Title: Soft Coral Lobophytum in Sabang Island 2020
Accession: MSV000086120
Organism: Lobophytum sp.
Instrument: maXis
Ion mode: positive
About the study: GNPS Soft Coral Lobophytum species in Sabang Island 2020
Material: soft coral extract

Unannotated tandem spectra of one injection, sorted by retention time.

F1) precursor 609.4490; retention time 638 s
# TOP
353.1997, 607.4346, 609.4496
# HIGH
354.2030
# MID
145.0752, 325.2058, 327.2206, 351.1848, 352.1853, 355.2147, 357.2285, 606.4482, 607.3100
# LOW
105.0382, 107.0567, 121.0726, 123.0121, 133.0745, 135.0903, 147.0900, 149.1095, 159.0896, 161.1106, 163.0890, 171.0949, 197.1015, 211.1275, 253.1798, 299.1895, 307.1905, 323.1833, 340.3110, 356.2152, 357.1972, 592.5993, 606.3785

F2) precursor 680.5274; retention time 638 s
# TOP
680.5267
# HIGH
424.2806, 616.5262
# MID
360.2780, 383.2446, 399.2445, 425.2817, 617.5334, 677.5344, 678.5374
# LOW
109.0719, 123.0111, 138.0260, 209.0593, 239.1305, 279.1048, 282.1270, 324.1437, 361.2840, 362.2957, 369.1858, 393.1923, 421.2148, 422.3014, 423.2977, 426.2837, 427.2852, 545.4857, 546.5021, 611.4702, 613.5410, 623.4617, 625.4802, 665.5190, 677.3594, 678.4791

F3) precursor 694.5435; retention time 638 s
# TOP
694.5421
# HIGH
438.2957, 630.5449
# MID
374.2947, 439.3002, 631.5450
# LOW
152.0439, 165.0639, 166.0619, 179.0843, 209.0585, 236.1473, 251.1101, 274.2528, 279.2200, 281.2380, 317.1619, 358.2965, 375.3001, 376.3109, 409.2075, 435.2824, 436.2842, 440.2988, 441.3048, 460.3715, 467.2536, 473.4344, 535.4255, 559.5108, 625.4766, 632.5576, 691.4359, 691.5139, 692.4532, 692.5162

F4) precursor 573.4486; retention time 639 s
# TOP
573.4473
# MID
571.4325
# LOW
97.0319, 105.0348, 107.0556, 109.0700, 110.0834, 115.9326, 121.0712, 123.0868, 133.0759, 145.0793, 157.0596, 177.0710, 179.0874, 179.1218, 181.0660, 193.0632, 196.0767, 207.0807, 209.0587, 275.1477, 286.2199, 309.1179, 313.1149, 315.1824, 316.2144, 316.2803, 317.1976, 321.1672, 347.1708, 349.1981, 425.2246, 570.4598, 570.5338, 571.3713

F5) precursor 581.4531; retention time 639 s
# TOP
323.1874, 581.4546
# HIGH
324.1885, 325.2012, 579.4364
# MID
326.2029, 327.2186
# LOW
95.0535, 147.0931, 151.0865, 293.1249, 328.2230, 335.1758, 341.2071, 565.4614, 578.5920, 578.6595, 579.3502, 579.5885

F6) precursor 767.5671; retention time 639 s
# TOP
767.5673
# HIGH
511.3236
# MID
184.0531, 205.0660, 512.3297, 765.5762
# LOW
71.0488, 99.0854, 146.9569, 181.0663, 183.0411, 237.0928, 249.0952, 261.0946, 291.1106, 297.1193, 303.1437, 355.1808, 425.2405, 513.3239, 513.3929, 519.4966, 523.2271, 545.4454, 559.5026, 565.5475, 591.4474, 670.4647, 673.6026, 707.4962, 709.5184, 710.5173, 764.6134, 765.4254, 765.5112, 765.6353

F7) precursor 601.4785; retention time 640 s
# TOP
599.4633, 601.4788
# HIGH
345.2309
# MID
343.2157, 539.4398, 541.4576, 598.4501
# LOW
97.0333, 121.0738, 123.0135, 159.0931, 179.1216, 271.1011, 283.1927, 315.1845, 319.2170, 342.2020, 344.2194, 346.2351, 349.2603, 359.2838, 377.2996, 515.4369, 535.4252, 539.3483, 540.4395, 542.4583, 543.4725, 598.3201, 598.5886

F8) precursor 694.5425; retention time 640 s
# TOP
694.5428
# HIGH
438.2961, 630.5437
# MID
374.2951, 439.2983, 631.5479
# LOW
152.0438, 166.0636, 279.2154, 375.2975, 376.3109, 440.2963, 473.4254, 559.5051, 560.5078, 614.5462, 632.5503, 679.5229, 691.5172, 692.5222

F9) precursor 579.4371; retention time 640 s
# TOP
323.1872
# HIGH
324.1906
# MID
325.2012, 579.4415
# LOW
341.1987

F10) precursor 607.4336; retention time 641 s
# TOP
607.4334
# HIGH
353.2005
# MID
133.0741, 351.1844, 352.1876, 354.2036, 355.2176, 604.4901, 605.4140, 605.4639
# LOW
105.0375, 107.0545, 109.0705, 121.0737, 123.0141, 145.0742, 147.0919, 159.0940, 177.0665, 179.0510, 181.0646, 197.1074, 199.0925, 235.1118, 237.0956, 251.1632, 269.1741, 271.1888, 299.1947, 320.2143, 323.1877, 325.2042, 340.3143, 592.5997, 604.4152, 605.3430

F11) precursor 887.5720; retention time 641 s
# TOP
591.2599, 609.2698
# HIGH
592.2634, 610.2703, 887.5706
# MID
531.2364, 548.2440, 559.2323, 593.2653, 608.2621, 611.2772, 869.5581, 870.5598, 884.6322, 885.6377
# LOW
532.2427, 549.2495, 550.2522, 560.2293, 607.2527, 818.6135, 885.5577, 885.7094

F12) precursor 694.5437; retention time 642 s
# TOP
694.5436
# HIGH
438.2963, 630.5439
# MID
374.2961, 439.2995, 631.5471
# LOW
152.0434, 279.2160, 375.2995, 376.3091, 440.2966, 473.4309, 559.5044, 614.5489, 632.5504, 679.5168

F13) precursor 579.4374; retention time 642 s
# TOP
323.1867
# HIGH
324.1899, 579.4370
# MID
325.2025
# LOW
282.2637, 295.1477, 326.2074, 327.2261, 341.2016, 576.4615, 576.5176, 577.2971, 577.4293

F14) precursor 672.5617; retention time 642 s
# TOP
352.3123
# HIGH
108.0171, 353.3158, 416.3130
# MID
334.2991, 417.3158
# LOW
90.0043, 335.3063, 354.3200, 398.3017, 418.3135, 669.5698

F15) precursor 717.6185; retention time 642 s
# TOP
352.3121, 416.3131
# HIGH
108.0175, 353.3149, 417.3170
# MID
90.0048, 334.3022, 398.2999, 418.3149
# LOW
323.1888, 399.3080, 449.2633, 714.5272, 715.5446

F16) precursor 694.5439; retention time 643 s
# TOP
694.5433
# HIGH
438.2962, 630.5441
# MID
374.2954, 439.3002, 631.5472
# LOW
152.0439, 279.2166, 358.3008, 375.3001, 376.3101, 440.2958, 473.4299, 559.5059, 614.5502, 632.5510, 679.5199

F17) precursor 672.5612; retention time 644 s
# TOP
352.3123
# HIGH
108.0178, 353.3155, 416.3136
# MID
334.2996, 417.3149
# LOW
90.0040, 335.3062, 354.3197, 398.3009, 422.2985, 612.5294, 669.5082, 669.5377, 669.5762

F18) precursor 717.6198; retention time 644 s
# TOP
352.3128, 416.3130
# HIGH
108.0175, 353.3167, 417.3158
# MID
398.3012, 418.3149
# LOW
90.0048, 109.0211, 224.1816, 334.2992, 349.1911, 354.3204, 399.3018, 715.5676

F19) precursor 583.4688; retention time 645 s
# TOP
583.4687
# HIGH
327.2193, 581.4519
# MID
328.2224
# LOW
91.0178, 95.0533, 109.0712, 137.0700, 149.1090, 159.0915, 179.0858, 181.0602, 237.0945, 266.2692, 280.2502, 282.2612, 295.1399, 297.1708, 299.2933, 300.1885, 308.2820, 324.1901, 325.2054, 326.2107, 326.2937, 329.2256, 513.4279, 546.5306, 564.5313, 565.5367, 566.5486, 580.4444, 581.2812

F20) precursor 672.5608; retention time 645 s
# TOP
352.3122
# HIGH
353.3158, 416.3136
# MID
108.0181, 334.2997, 417.3145, 422.2996, 604.5302, 669.5139, 669.5505
# LOW
90.0031, 134.0043, 279.1088, 325.2047, 354.3224, 369.1844, 398.2999, 399.2969, 418.3129, 605.5379, 606.5441, 607.5402, 609.4854, 612.5298, 613.4805, 613.5521, 623.4996, 669.3384, 669.4639, 670.4300, 670.5652

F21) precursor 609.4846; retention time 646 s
# TOP
325.2022, 609.4823
# HIGH
326.2077, 353.1997, 607.4636
# MID
307.1897, 327.2109, 351.1806, 354.2061, 355.2159, 357.2303, 606.4644, 606.5392, 607.3479, 607.5384
# LOW
105.0387, 107.0536, 123.0107, 133.0736, 135.0870, 149.1054, 161.1090, 175.1288, 193.0659, 221.0994, 251.1079, 265.0896, 296.2833, 309.1518, 310.2957, 323.1860, 341.1459, 539.4346, 592.6025, 606.4239, 607.3167

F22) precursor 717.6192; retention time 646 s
# TOP
352.3113, 416.3131
# HIGH
108.0161, 353.3164, 417.3161
# MID
334.2978, 349.1896, 354.3160, 369.3453, 398.3012, 418.3120, 714.5271, 715.5343
# LOW
107.0546, 121.0745, 147.0927, 149.1082, 161.1122, 175.1295, 184.0489, 189.0734, 224.1829, 255.1082, 273.2457, 374.2936, 387.1646, 399.3048, 419.3184, 438.2935, 459.2413, 461.2623, 461.3250, 569.4576, 587.4538, 590.5561, 656.5552

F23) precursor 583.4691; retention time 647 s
# TOP
583.4689
# HIGH
327.2192
# MID
328.2234, 581.4531
# LOW
264.2544, 266.2709, 267.2736, 280.2503, 282.2665, 284.2830, 300.2789, 308.2841, 325.2011, 326.2928, 329.2263, 546.5208, 547.5276, 564.5344, 565.5409, 566.5504, 581.2742, 581.3278

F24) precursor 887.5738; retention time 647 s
# TOP
591.2593, 609.2695
# HIGH
592.2628, 885.5571, 887.5695
# MID
531.2369, 548.2380, 549.2451, 559.2308, 593.2674, 607.2539, 608.2629, 610.2729, 820.6278, 869.5623, 870.5646
# LOW
532.2394, 550.2529, 560.2366, 590.2512, 611.2789, 821.6331, 871.5669

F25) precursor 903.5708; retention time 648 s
# TOP
591.2599
# HIGH
592.2629, 623.2863, 625.2654, 901.5870, 903.5702
# MID
503.2417, 531.2371, 537.2466, 538.2530, 559.2341, 563.2642, 564.2690, 565.2429, 593.2672, 607.2543, 622.2814, 624.2896, 626.2674, 869.5614, 870.5667, 885.5604, 886.5622
# LOW
515.2442, 521.2539, 539.2614, 560.2363, 566.2481, 581.2722, 582.2846, 590.2538, 608.2603, 609.2675, 627.2651, 871.5718, 887.5612

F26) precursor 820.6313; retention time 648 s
# TOP
820.6304
# LOW
146.9577, 184.0495, 635.5330, 759.5317, 760.5349, 817.6024, 818.6097

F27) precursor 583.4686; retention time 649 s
# TOP
327.2189, 583.4672
# MID
264.2533, 266.2695, 282.2658, 284.2808, 300.2773, 308.2824, 318.2921, 328.2216, 546.5228, 564.5347, 565.5356, 566.5483, 567.5537, 581.4504
# LOW
95.0515, 109.0710, 111.0873, 252.2546, 263.2213, 265.2408, 280.2513, 283.2706, 285.2845, 301.2826, 325.1996, 326.2956, 329.2264, 547.5239, 548.5378, 549.5361, 580.4426

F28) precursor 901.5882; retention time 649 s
# TOP
591.2606, 625.2668
# HIGH
538.2543, 565.2458, 592.2610, 607.2556, 623.2838, 626.2711, 885.5601, 901.5917
# MID
503.2443, 531.2358, 537.2447, 539.2586, 559.2330, 560.2354, 563.2620, 566.2475, 581.2760, 590.2535, 593.2626, 606.2453, 608.2631, 609.2512, 622.2827, 624.2872, 628.2434, 799.5589, 869.5667, 870.5649, 871.5723, 886.5576
# LOW
582.2730, 627.2581, 899.6620, 899.7181

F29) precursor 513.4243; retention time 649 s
# TOP
513.4243
# MID
256.2482
# LOW
85.0673, 123.0108, 123.0541, 131.0568, 147.0894, 191.0466, 195.0788, 197.0611, 224.0733, 257.2330, 274.2576, 278.1313, 283.2493, 311.2861, 510.3070, 511.2373, 511.2822

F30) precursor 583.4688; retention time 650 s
# TOP
327.2184, 583.4685
# MID
264.2530, 282.2654, 300.2767, 328.2231, 566.5483, 567.5536
# LOW
265.2430, 266.2688, 284.2812, 303.2186, 308.2835, 318.2899, 329.2271, 548.5380, 564.5367, 581.4528

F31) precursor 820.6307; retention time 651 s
# TOP
820.6312
# LOW
146.9555, 184.0511, 313.2594, 496.3292, 539.2541, 613.5536, 635.5376, 636.5620, 759.5352, 760.5400, 761.5527, 763.5146, 817.5621, 817.6102, 817.6937, 818.6012

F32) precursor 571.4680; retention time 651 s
# TOP
571.4689
# MID
163.0485, 165.0689, 197.0603, 284.2881, 286.2237, 317.1998, 568.4426, 569.2886, 569.4558
# LOW
121.0734, 123.0132, 123.0515, 137.0287, 167.0453, 177.0688, 181.0639, 223.0793, 223.1254, 235.1123, 255.1062, 283.1043, 287.2221, 289.1264, 312.1918, 313.1952, 316.2534, 325.1532, 351.1221, 355.1724, 365.1815, 497.4031, 568.5122, 568.5620, 569.5553

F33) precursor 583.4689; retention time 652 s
# TOP
327.2193, 583.4687
# HIGH
303.2181, 581.4548
# MID
264.2560, 282.2686, 325.1991, 328.2196, 566.5503
# LOW
95.0542, 123.0131, 163.0501, 223.0755, 251.1117, 265.2429, 266.2672, 267.1982, 284.2818, 300.2759, 301.2818, 307.1425, 311.1269, 318.2870, 329.2248, 331.2578, 337.1498, 351.1313, 353.1847, 546.5149, 549.5330, 564.5251, 580.5043, 580.6033, 581.2715, 581.3228, 581.5977

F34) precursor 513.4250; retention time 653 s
# TOP
513.4257
# HIGH
256.2495, 511.2485
# MID
123.0130, 163.0506, 165.0288, 169.0260, 177.0666, 195.0783, 197.0546, 237.0984, 267.1035, 268.2116, 269.1284, 283.2495, 307.1445, 323.1356
# LOW
123.0513, 137.0314, 139.0491, 181.0563, 183.0435, 191.0836, 205.1015, 209.0611, 223.0761, 253.0950, 255.1033, 268.1116, 281.1245, 341.1463, 347.1461, 383.1993, 511.3367, 511.3988

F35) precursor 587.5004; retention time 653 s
# TOP
587.5009
# MID
303.2185, 584.4750, 585.4802
# LOW
93.0354, 109.0728, 112.0801, 123.0128, 147.0921, 179.0508, 189.0684, 195.0782, 197.0598, 207.0789, 237.0896, 239.1092, 253.1235, 282.2687, 284.2841, 300.2770, 301.2856, 304.2186, 327.2186, 328.2229, 329.2321, 330.2667, 331.2652, 441.2148, 449.2281, 548.5332, 566.5514, 567.5563, 585.2903, 585.3769, 585.5567

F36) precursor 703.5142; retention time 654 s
# TOP
703.5150
# MID
479.2608, 591.3806, 592.3905, 701.5338, 701.5571
# LOW
97.0689, 145.0778, 147.0872, 175.1274, 195.0777, 210.1680, 293.1214, 309.2104, 311.2675, 319.1816, 349.1263, 409.3819, 431.2551, 432.2511, 443.2332, 443.2740, 444.2841, 447.2479, 449.2593, 495.2646, 551.3265, 576.5263, 593.3984, 635.4790, 635.5481, 644.4927, 700.5262, 700.5798, 701.3168, 701.4395

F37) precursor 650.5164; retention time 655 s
# TOP
650.5161
# HIGH
394.2675, 586.5162
# MID
330.2658, 395.2705, 587.5204
# LOW
123.0153, 147.0911, 157.0761, 163.0509, 169.0525, 179.0443, 181.0620, 219.0836, 293.1205, 293.1438, 295.1334, 323.1391, 331.2693, 332.2802, 348.2806, 364.2678, 369.1963, 371.2172, 395.1768, 395.2143, 396.2696, 404.3078, 446.3472, 581.4481, 588.5280, 589.4304, 647.4417, 647.5129, 648.4763, 648.5219

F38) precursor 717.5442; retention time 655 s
# TOP
349.1895, 717.5458
# HIGH
715.5705
# MID
224.1836, 237.0676, 350.1937, 369.3339, 416.3116, 433.2688, 714.5354, 715.0274, 715.6402, 716.0250
# LOW
123.0128, 147.0912, 161.1102, 165.1442, 175.1252, 183.0454, 184.0488, 238.0714, 281.1629, 329.1452, 333.1960, 351.1976, 352.3172, 434.2649, 517.3812, 571.4828, 590.5403, 633.4833, 634.4792, 647.4892, 655.6152, 714.6491, 715.4739

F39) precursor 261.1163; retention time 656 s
# TOP
261.1149
# MID
188.9715, 189.0705

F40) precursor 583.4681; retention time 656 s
# TOP
327.2191, 581.4534, 583.4681
# HIGH
325.2034
# MID
123.0894, 143.0594, 175.1276, 282.2646, 284.2510, 303.2193, 323.1317, 326.2093, 328.2208, 329.2350, 580.3687, 580.4569, 581.2814, 581.3268
# LOW
109.0339, 159.0972, 164.0588, 173.1113, 221.0977, 251.1114, 263.1072, 281.2826, 283.1003, 295.1397, 297.1176, 299.2926, 300.2754, 326.2987, 330.2383, 363.1707, 513.4227, 566.5492
